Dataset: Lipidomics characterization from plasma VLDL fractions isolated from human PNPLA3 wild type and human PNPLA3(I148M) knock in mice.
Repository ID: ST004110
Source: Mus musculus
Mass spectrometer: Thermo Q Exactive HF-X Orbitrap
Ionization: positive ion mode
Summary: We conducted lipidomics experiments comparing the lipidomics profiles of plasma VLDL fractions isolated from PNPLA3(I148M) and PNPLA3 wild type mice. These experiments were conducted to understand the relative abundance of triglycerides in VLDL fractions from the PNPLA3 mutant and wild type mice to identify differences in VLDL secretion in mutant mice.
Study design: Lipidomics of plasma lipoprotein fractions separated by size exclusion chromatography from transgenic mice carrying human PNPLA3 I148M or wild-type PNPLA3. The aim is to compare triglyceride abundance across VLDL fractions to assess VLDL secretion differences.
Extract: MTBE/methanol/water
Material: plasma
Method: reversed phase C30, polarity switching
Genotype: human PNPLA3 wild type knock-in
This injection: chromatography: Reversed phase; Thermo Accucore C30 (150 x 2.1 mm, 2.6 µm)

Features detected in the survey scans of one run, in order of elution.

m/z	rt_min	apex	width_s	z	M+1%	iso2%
567.4921	12.28	1.9e5	89	-	-	-
367.1705	12.28	1.9e5	11	-	-	-
265.0035	12.28	1.8e5	128	-	-	-
239.1043	12.28	1.7e5	12	-	-	-
269.1607	12.28	1.7e5	91	-	-	-
313.1619	12.28	1.7e5	39	-	-	-
210.1795	12.28	1.7e5	246	-	-	-
281.1722	12.28	1.6e5	111	-	-	-
280.1760	12.28	1.4e5	50	-	-	-
291.0574	12.28	1.4e5	8	-	-	-
275.1232	12.30	2.9e5	13	-	-	-
224.9324	12.30	2.5e5	8	-	-	-
331.1124	12.30	2.5e5	22	-	-	-
304.2493	12.30	2.3e5	347	-	-	-
235.1551	12.30	2.2e5	317	-	-	-
295.2492	12.30	1.6e5	12	-	-	-
265.2022	12.30	1.6e5	95	-	-	-
327.1777	12.30	1.5e5	99	-	-	-
431.2172	12.30	1.4e5	7	-	-	-
753.7193	12.31	4.3e5	21	1	49	-
680.5790	12.31	3.3e5	16	-	-	-
374.3030	12.31	2.2e5	65	-	-	-
337.2345	12.31	1.6e5	143	-	-	-
665.6024	12.31	1.5e5	19	-	-	-
293.2088	12.31	1.4e5	49	-	-	-
814.7150	12.33	3.5e5	19	1	61	-
223.0700	12.33	3.1e5	19	-	-	-
224.1759	12.33	2.1e5	268	-	-	-
785.6883	12.33	2.0e5	4	-	-	-
277.1406	12.33	1.9e5	264	-	-	-
741.5551	12.33	1.9e5	4	-	-	-
780.5107	12.33	1.9e5	5	-	-	-
875.7568	12.33	1.8e5	14	-	-	-
266.1966	12.33	1.6e5	102	-	-	-
408.3322	12.33	1.4e5	51	-	-	-
216.1594	12.33	1.4e5	17	-	-	-
295.2126	12.33	1.3e5	12	-	-	-
535.5024	12.33	1.2e5	12	-	-	-
248.1868	12.33	1.1e5	7	-	-	-
798.7200	12.34	4.2e5	13	1	48	-
